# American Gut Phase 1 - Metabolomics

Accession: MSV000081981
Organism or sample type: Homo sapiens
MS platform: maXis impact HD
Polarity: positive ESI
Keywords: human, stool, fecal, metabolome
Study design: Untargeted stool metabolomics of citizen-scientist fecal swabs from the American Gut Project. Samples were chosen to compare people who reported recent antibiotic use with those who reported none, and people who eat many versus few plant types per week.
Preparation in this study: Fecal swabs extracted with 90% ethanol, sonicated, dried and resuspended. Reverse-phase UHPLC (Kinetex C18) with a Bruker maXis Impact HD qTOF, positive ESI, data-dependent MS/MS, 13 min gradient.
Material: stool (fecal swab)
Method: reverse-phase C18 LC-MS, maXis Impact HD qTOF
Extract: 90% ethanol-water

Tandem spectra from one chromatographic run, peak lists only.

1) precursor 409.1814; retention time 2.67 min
[
409.181	17
407.187	100
350.182	1
349.182	12
]

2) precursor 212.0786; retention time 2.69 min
[
212.080	100
207.048	5
196.101	3
195.054	4
193.155	3
183.077	19
182.931	4
162.062	3
161.062	16
146.042	8
139.049	13
138.032	3
137.891	4
126.041	4
]

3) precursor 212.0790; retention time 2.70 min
[
212.078	100
207.053	16
203.059	6
199.062	6
197.137	9
183.073	31
180.928	7
163.024	9
161.063	20
159.042	11
139.052	18
133.100	7
119.083	8
115.005	7
]

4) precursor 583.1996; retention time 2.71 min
[
583.202	100
581.185	6
483.268	7
482.258	11
481.261	9
472.092	5
463.246	17
412.843	4
369.295	5
354.817	5
353.168	5
343.177	5
245.963	5
224.938	5
]

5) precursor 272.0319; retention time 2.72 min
[
272.033	7
177.971	3
158.002	3
157.013	8
156.010	100
155.975	1
116.026	5
109.044	1
108.042	20
93.052	2
92.048	18
80.048	1
]

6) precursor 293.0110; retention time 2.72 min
[
293.013	100
291.094	13
285.113	9
269.067	9
261.026	11
231.080	10
206.119	9
199.951	7
191.123	9
187.059	7
183.003	7
171.120	10
128.059	7
87.044	7
]

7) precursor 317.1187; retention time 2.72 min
[
317.119	100
315.141	18
285.876	6
275.098	8
259.112	9
232.083	5
215.080	5
203.073	13
177.112	5
176.072	5
159.122	5
146.079	7
128.065	9
108.043	7
]

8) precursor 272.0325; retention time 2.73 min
[
272.032	6
158.006	4
157.013	7
156.010	100
120.053	1
116.026	2
108.043	13
92.048	12
]

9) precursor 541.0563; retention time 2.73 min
[
274.023	1
273.028	8
272.033	13
271.030	100
157.014	3
156.009	43
116.025	1
108.042	3
]

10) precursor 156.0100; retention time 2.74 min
[
156.008	25
154.063	5
141.063	10
120.060	15
115.959	9
111.081	8
108.043	9
97.103	7
92.048	100
]

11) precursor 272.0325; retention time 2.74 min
[
272.033	7
158.006	4
157.012	8
156.009	100
116.026	4
108.043	16
93.052	1
92.048	12
]

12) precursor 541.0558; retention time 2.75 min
[
273.026	9
272.030	14
271.030	100
270.970	2
229.101	1
158.005	3
157.012	3
156.010	53
116.023	1
108.045	3
]

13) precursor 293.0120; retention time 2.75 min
[
293.012	100
291.253	7
283.904	10
260.044	6
202.101	9
190.940	7
185.095	8
177.014	6
147.961	12
147.044	7
135.113	7
128.103	7
92.049	8
80.056	12
]

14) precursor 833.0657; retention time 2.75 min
[
622.039	2
566.051	2
565.041	3
564.038	6
563.042	17
461.495	2
311.023	5
295.007	8
294.015	14
293.012	100
243.218	1
237.201	1
233.912	2
227.241	1
]

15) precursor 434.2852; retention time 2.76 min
[
432.280	31
417.257	4
416.256	22
415.253	100
371.226	4
327.201	3
309.189	2
265.164	2
221.138	8
178.115	2
177.110	20
134.087	3
133.084	40
89.058	36
]

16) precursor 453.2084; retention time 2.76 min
[
453.209	100
451.214	67
451.110	1
450.738	1
407.183	2
363.008	1
349.182	1
325.182	1
275.108	2
271.040	1
207.009	1
190.046	1
179.039	1
155.910	1
]

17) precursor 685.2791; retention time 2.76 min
[
417.257	4
416.254	17
415.251	100
371.232	3
327.197	2
309.191	2
272.034	2
271.030	10
221.137	4
177.110	9
156.009	11
133.083	20
89.058	19
87.043	2
]

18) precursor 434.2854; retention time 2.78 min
[
432.279	31
417.258	4
416.257	21
415.253	100
371.227	3
327.200	2
265.163	3
227.102	2
221.136	6
178.113	2
177.110	18
134.088	2
133.084	38
89.058	33
]

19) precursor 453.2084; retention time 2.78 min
[
453.209	49
451.215	100
394.215	1
393.206	7
]

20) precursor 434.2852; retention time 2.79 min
[
432.279	32
417.257	6
416.256	22
415.253	100
371.226	3
327.199	3
309.188	2
265.162	3
221.136	7
178.114	2
177.110	18
134.088	2
133.084	33
89.058	26
]

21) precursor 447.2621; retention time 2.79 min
[
447.262	10
430.236	25
429.232	100
393.208	16
383.222	6
235.116	8
191.089	8
177.109	16
147.062	7
133.083	26
131.069	6
103.036	42
89.059	17
87.043	10
]

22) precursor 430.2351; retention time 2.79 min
[
416.256	12
415.252	100
371.228	4
327.199	3
265.163	2
221.137	6
191.089	3
177.110	22
175.096	2
147.064	3
133.084	41
103.037	12
89.058	40
87.043	3
]

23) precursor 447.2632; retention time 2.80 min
[
447.263	10
430.234	18
429.231	100
393.209	7
383.227	5
235.117	8
221.137	4
191.089	7
177.110	8
147.064	5
133.084	19
103.037	26
89.058	16
87.043	5
]

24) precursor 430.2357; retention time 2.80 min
[
416.252	11
415.252	100
371.230	4
283.174	3
265.161	4
221.137	7
191.089	4
177.110	25
175.093	5
133.084	52
131.069	4
103.038	18
89.058	41
87.043	7
]

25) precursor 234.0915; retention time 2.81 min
[
234.092	100
219.025	6
207.049	8
205.090	21
205.015	7
196.081	9
192.929	8
190.066	8
183.069	6
168.057	6
161.064	6
159.053	6
126.040	5
116.960	6
]

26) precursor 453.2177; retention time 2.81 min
[
453.217	6
451.214	100
394.213	2
393.207	11
]

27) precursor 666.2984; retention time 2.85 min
[
663.264	6
647.236	7
585.290	8
570.319	12
569.316	100
569.249	6
551.314	6
504.302	7
503.303	7
502.722	5
407.148	5
331.059	8
177.112	6
89.060	12
]

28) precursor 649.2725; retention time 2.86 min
[
623.060	7
571.323	10
570.328	29
569.314	100
564.364	6
474.981	7
450.083	6
432.859	6
376.208	5
358.928	5
298.833	7
267.106	10
249.128	10
168.090	6
]

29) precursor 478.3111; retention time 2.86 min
[
478.311	3
476.306	53
461.284	4
460.283	23
459.279	100
415.252	3
371.226	3
265.162	4
249.116	3
221.136	7
177.110	21
134.088	3
133.084	37
89.058	31
]

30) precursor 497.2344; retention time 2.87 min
[
497.235	100
495.241	69
495.149	1
495.056	1
456.660	1
412.941	1
407.932	1
405.473	1
393.210	1
363.154	1
319.151	1
306.208	1
268.094	1
193.079	1
]

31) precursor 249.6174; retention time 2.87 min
[
233.069	24
227.103	100
225.060	10
218.095	11
207.052	46
205.090	23
196.085	16
189.039	18
183.075	40
181.035	12
174.072	8
163.027	22
161.064	36
145.017	27
]

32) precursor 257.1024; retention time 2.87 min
[
257.102	100
249.035	16
235.086	14
205.014	12
202.998	16
182.059	22
179.003	10
160.032	9
158.971	10
147.033	46
139.036	9
138.028	11
116.960	12
90.068	10
]

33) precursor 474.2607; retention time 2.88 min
[
460.283	15
459.279	100
415.253	3
371.226	2
327.201	1
309.189	2
265.164	3
221.137	7
177.111	17
134.088	1
133.084	30
131.069	1
89.058	26
87.042	2
]

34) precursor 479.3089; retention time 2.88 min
[
477.309	20
476.306	54
461.284	9
460.282	42
459.279	100
371.226	3
265.161	3
221.136	7
178.114	4
177.111	26
134.088	5
133.084	54
90.061	4
89.058	49
]

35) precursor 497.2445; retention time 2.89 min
[
497.238	19
495.241	100
438.241	2
437.237	10
]

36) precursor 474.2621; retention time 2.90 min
[
460.281	13
459.279	100
415.251	2
371.224	2
309.187	2
265.163	4
235.117	2
221.136	8
177.110	21
133.084	42
131.069	3
103.037	9
89.058	38
87.042	5
]

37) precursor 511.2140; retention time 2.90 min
[
511.210	78
509.220	100
505.017	3
502.671	3
453.194	3
451.226	4
424.994	3
423.111	3
411.051	3
349.176	3
320.128	4
283.130	3
258.045	3
87.041	3
]

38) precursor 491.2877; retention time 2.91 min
[
491.287	20
475.265	5
474.265	24
473.259	100
437.235	22
427.256	5
235.115	10
221.137	6
191.091	7
177.109	13
133.085	27
103.038	34
89.057	18
87.042	7
]

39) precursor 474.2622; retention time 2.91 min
[
460.280	18
459.278	100
415.249	4
327.199	4
265.169	5
221.134	7
191.092	5
177.111	25
147.065	5
133.084	53
131.069	4
103.037	20
90.060	4
89.058	44
]

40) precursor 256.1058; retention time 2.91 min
[
256.104	100
247.093	10
237.090	14
229.068	9
227.079	11
223.131	10
206.095	18
205.089	27
204.052	11
181.060	11
179.008	11
174.072	12
161.064	17
139.052	10
]

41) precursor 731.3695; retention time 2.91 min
[
731.368	100
728.447	9
715.283	7
699.656	8
687.810	8
630.923	10
605.009	9
569.323	31
526.646	7
494.599	8
391.142	10
212.966	8
190.964	8
93.001	7
]

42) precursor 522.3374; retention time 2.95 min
[
522.338	5
520.332	94
505.310	5
504.309	24
503.306	100
459.280	2
309.188	3
265.162	5
221.136	7
177.110	20
134.087	2
133.084	35
89.058	33
87.042	3
]

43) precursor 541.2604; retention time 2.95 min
[
541.262	100
539.268	71
538.208	1
495.126	1
407.186	1
249.035	1
242.900	1
231.121	1
227.069	1
]

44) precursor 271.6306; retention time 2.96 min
[
262.123	8
251.078	45
249.116	100
233.068	53
227.102	40
218.095	17
207.053	72
205.090	26
196.084	27
189.042	52
183.077	24
163.026	25
161.063	22
145.015	26
]

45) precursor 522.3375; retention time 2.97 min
[
522.338	5
520.332	96
505.312	5
504.309	23
503.306	100
459.280	4
415.253	2
309.188	4
265.162	4
221.136	7
177.110	18
133.084	37
89.058	31
87.042	2
]

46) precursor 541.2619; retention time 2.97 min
[
541.263	53
539.267	100
482.263	2
481.265	5
]

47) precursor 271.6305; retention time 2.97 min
[
251.076	25
249.115	100
233.066	42
227.102	25
218.097	19
207.051	52
205.091	23
196.082	11
189.039	26
183.077	26
163.024	33
161.063	27
145.015	16
89.057	15
]

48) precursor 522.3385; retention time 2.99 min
[
522.335	5
520.332	87
505.313	5
504.308	21
503.305	100
459.277	4
415.251	3
309.190	3
265.163	5
221.137	7
177.111	20
134.087	3
133.084	42
89.058	41
]

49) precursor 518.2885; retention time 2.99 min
[
518.288	3
504.308	15
503.305	100
459.278	3
415.253	2
265.162	3
221.138	6
177.110	21
147.062	5
134.088	4
133.084	41
103.037	11
89.058	42
87.043	4
]

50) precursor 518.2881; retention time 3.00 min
[
504.310	14
503.306	100
459.275	4
265.163	3
235.117	5
221.137	12
177.111	22
175.095	3
134.087	4
133.084	54
131.068	6
103.037	19
89.058	54
87.043	6
]

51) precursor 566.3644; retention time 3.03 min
[
566.364	5
564.359	100
549.338	4
548.335	17
547.332	64
353.217	2
309.188	2
265.164	2
221.137	4
177.110	12
134.087	2
133.084	23
89.058	20
87.043	1
]

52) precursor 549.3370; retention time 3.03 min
[
549.339	7
547.331	100
503.307	5
353.217	5
309.189	7
265.163	8
221.137	17
178.114	6
177.110	55
175.093	5
134.087	6
133.084	92
89.058	81
87.042	8
]

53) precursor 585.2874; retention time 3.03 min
[
585.290	100
583.290	33
583.200	1
583.077	1
558.001	1
539.265	1
522.496	1
507.024	1
452.227	1
386.194	1
200.097	1
185.074	1
95.049	1
89.055	1
]

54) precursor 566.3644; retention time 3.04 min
[
566.364	6
564.359	100
549.338	3
548.335	16
547.333	66
503.305	2
353.215	2
309.189	2
265.163	3
221.136	5
177.110	12
133.084	24
89.058	22
87.042	2
]

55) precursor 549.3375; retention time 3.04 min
[
549.337	5
547.332	100
503.306	5
353.217	4
309.189	7
265.164	10
221.137	18
177.110	51
175.095	4
134.088	6
133.084	88
131.068	4
89.058	71
87.042	8
]

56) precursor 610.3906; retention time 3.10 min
[
610.391	6
608.386	100
593.364	2
592.362	13
591.359	44
309.189	1
265.163	2
221.136	3
177.110	10
134.088	1
133.084	21
131.069	1
89.058	20
87.043	2
]

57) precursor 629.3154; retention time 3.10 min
[
629.316	100
627.676	1
627.320	31
627.069	1
590.377	1
583.299	2
497.506	1
495.241	1
452.225	1
315.155	4
271.128	1
217.051	1
174.073	1
171.070	1
]

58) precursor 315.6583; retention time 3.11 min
[
315.657	100
293.142	40
277.096	12
271.128	11
251.078	17
233.067	16
218.097	11
207.053	18
196.086	11
189.040	14
163.025	7
161.063	11
145.017	6
89.058	12
]

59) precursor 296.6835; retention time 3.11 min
[
221.137	3
210.914	2
199.124	4
177.111	27
155.097	24
146.092	12
142.090	3
134.086	3
133.084	75
124.079	25
102.066	39
89.058	100
87.042	11
80.053	16
]

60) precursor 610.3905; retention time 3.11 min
[
610.390	7
608.386	100
593.363	3
592.361	13
591.358	42
309.191	1
265.162	2
221.136	3
177.111	9
134.087	1
133.084	19
131.068	1
89.058	19
87.042	2
]

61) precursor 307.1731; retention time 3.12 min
[
305.154	10
296.692	12
283.168	11
265.164	12
237.151	10
232.126	14
227.937	13
221.138	10
188.103	46
177.109	20
166.089	79
144.079	35
133.083	84
89.058	100
]

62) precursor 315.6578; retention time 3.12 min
[
315.658	100
293.142	27
277.098	13
251.078	11
240.112	5
233.067	18
227.105	7
207.050	15
196.084	7
189.041	15
163.027	6
161.063	9
145.014	6
89.057	16
]

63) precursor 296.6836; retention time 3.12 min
[
265.167	4
221.134	11
178.110	4
177.110	35
155.097	10
146.092	8
133.084	79
124.079	5
120.076	4
111.071	5
102.067	30
90.062	11
89.058	100
80.054	26
]

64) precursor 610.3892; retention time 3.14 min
[
610.391	6
608.385	100
593.364	3
592.364	11
591.358	46
353.214	2
265.162	3
221.136	4
177.110	10
175.098	1
134.088	2
133.084	30
89.058	22
87.043	2
]

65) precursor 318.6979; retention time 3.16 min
[
221.138	7
199.122	4
178.114	3
177.110	32
168.106	6
164.102	3
155.098	24
146.092	9
133.084	68
124.079	22
102.067	20
89.058	100
87.043	5
80.054	14
]

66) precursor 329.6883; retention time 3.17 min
[
329.686	6
232.126	7
221.138	13
210.117	16
188.102	29
177.111	28
167.092	5
166.089	51
144.075	69
134.085	12
133.084	47
107.071	10
90.060	6
89.058	100
]

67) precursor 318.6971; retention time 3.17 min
[
221.138	10
199.123	6
177.110	45
168.104	7
155.098	28
146.093	12
134.087	5
133.084	89
124.079	26
102.066	27
90.062	5
89.058	100
87.042	5
80.053	16
]

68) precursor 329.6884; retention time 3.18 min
[
283.175	4
261.122	4
254.143	4
221.136	16
210.116	10
193.064	5
188.101	24
177.110	37
166.087	58
144.076	68
133.085	49
90.062	4
89.058	100
87.043	5
]

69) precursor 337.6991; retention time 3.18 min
[
329.188	41
315.658	23
315.156	46
277.092	15
251.077	15
232.128	14
210.115	12
207.055	14
188.101	25
177.112	19
166.088	45
144.075	29
133.083	48
89.058	100
]

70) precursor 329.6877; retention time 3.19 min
[
217.089	6
210.118	16
188.101	40
177.109	34
166.092	22
144.075	91
141.930	5
136.930	5
135.106	6
133.084	46
122.062	11
91.075	6
90.063	9
89.057	100
]

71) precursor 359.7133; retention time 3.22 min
[
351.701	32
351.199	58
337.170	27
251.080	23
240.111	19
233.069	16
232.130	25
210.115	31
188.103	69
177.112	27
166.088	83
144.075	74
133.085	59
89.058	100
]

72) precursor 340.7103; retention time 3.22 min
[
221.137	9
199.123	9
177.111	39
168.107	4
155.097	29
146.092	12
134.088	4
133.084	86
124.079	30
102.066	21
90.061	7
89.058	100
87.043	5
80.053	24
]

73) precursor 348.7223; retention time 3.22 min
[
340.208	13
221.138	14
210.115	11
199.125	13
188.103	8
177.111	46
166.087	20
155.098	21
146.091	6
144.074	9
133.084	60
124.079	10
102.067	19
89.059	100
]

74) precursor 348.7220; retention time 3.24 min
[
340.209	14
221.136	14
210.116	6
199.125	16
188.103	10
177.110	41
166.089	11
155.098	12
144.075	10
133.084	52
124.079	7
102.069	11
89.058	100
87.043	8
]

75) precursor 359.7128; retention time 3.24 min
[
351.201	38
337.673	10
337.169	20
254.144	15
232.133	15
221.138	14
210.113	35
189.039	10
188.102	43
177.109	18
166.089	56
144.075	36
133.084	60
89.057	100
]

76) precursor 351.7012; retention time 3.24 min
[
254.139	8
232.131	9
222.145	6
221.136	11
210.115	24
188.101	29
177.110	32
167.091	7
166.088	66
144.075	81
134.089	7
133.084	85
89.058	100
80.054	5
]

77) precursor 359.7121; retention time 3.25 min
[
351.705	11
351.200	39
340.708	8
337.169	13
254.144	11
232.126	13
210.117	17
188.101	50
177.110	27
173.079	10
166.088	43
144.075	40
133.085	49
89.058	100
]

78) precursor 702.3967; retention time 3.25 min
[
702.396	100
699.438	2
698.433	2
]

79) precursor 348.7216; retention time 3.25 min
[
340.711	7
340.214	9
221.138	21
199.121	15
188.103	11
177.110	39
166.088	17
155.099	15
144.072	12
133.084	100
124.080	29
103.037	7
89.058	67
80.052	25
]

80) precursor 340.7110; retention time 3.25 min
[
199.125	7
177.111	58
155.096	16
146.093	17
134.088	7
133.084	100
124.079	23
111.073	7
107.068	7
102.065	28
90.062	7
89.058	95
87.042	8
80.053	18
]

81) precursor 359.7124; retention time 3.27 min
[
221.133	26
210.112	19
207.054	13
195.092	13
188.102	22
177.112	54
166.090	18
161.056	17
144.075	24
133.086	98
103.037	18
102.065	13
89.059	100
87.043	14
]

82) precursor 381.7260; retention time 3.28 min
[
373.717	24
373.213	69
362.722	10
362.223	18
232.128	22
221.138	14
210.114	37
199.125	9
188.101	50
177.110	39
166.089	62
144.075	33
133.084	79
89.058	100
]

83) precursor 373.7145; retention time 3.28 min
[
232.125	10
221.136	10
210.115	14
199.125	4
188.102	30
178.114	7
177.111	26
166.088	46
144.075	52
134.087	5
133.084	57
107.067	5
102.064	7
89.058	100
]

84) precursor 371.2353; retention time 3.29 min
[
362.727	7
362.224	16
265.162	9
221.136	25
199.124	17
188.101	12
177.110	54
166.088	18
155.097	17
144.077	19
133.084	100
124.077	11
89.058	100
80.054	8
]

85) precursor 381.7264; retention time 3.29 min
[
373.717	18
373.213	52
362.717	11
362.221	14
276.155	8
254.141	13
232.126	26
210.115	39
188.101	51
177.109	35
166.088	78
144.075	44
133.084	72
89.058	100
]

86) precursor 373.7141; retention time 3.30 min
[
232.125	9
221.137	13
210.113	26
188.103	48
178.113	6
177.111	42
166.089	61
144.075	60
133.084	59
124.079	6
122.064	8
90.063	10
89.058	100
87.042	6
]

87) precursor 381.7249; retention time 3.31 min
[
373.713	18
373.212	34
359.184	18
305.149	16
254.140	13
232.129	33
221.135	20
210.114	38
188.100	27
177.109	32
166.090	41
144.075	63
133.083	73
89.057	100
]

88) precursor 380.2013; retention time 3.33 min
[
371.210	16
362.235	20
284.139	14
251.079	14
210.120	31
188.102	29
177.113	42
173.079	37
166.090	39
144.077	24
134.085	18
133.085	53
103.037	24
89.059	100
]

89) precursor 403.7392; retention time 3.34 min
[
395.724	15
395.226	72
384.739	12
384.236	23
254.141	19
232.130	32
221.138	18
210.116	32
188.102	37
177.111	44
166.088	42
144.075	33
133.085	84
89.058	100
]

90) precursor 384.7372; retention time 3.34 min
[
221.135	10
199.124	14
177.110	44
168.106	4
155.098	33
146.092	15
134.088	5
133.085	100
124.080	22
111.073	9
102.067	19
89.058	98
87.043	12
80.053	16
]

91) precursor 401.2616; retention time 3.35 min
[
395.727	22
395.224	48
392.750	20
384.237	81
232.128	23
221.139	30
210.114	33
199.123	33
188.101	27
177.111	51
166.087	38
144.075	34
133.084	100
89.058	89
]
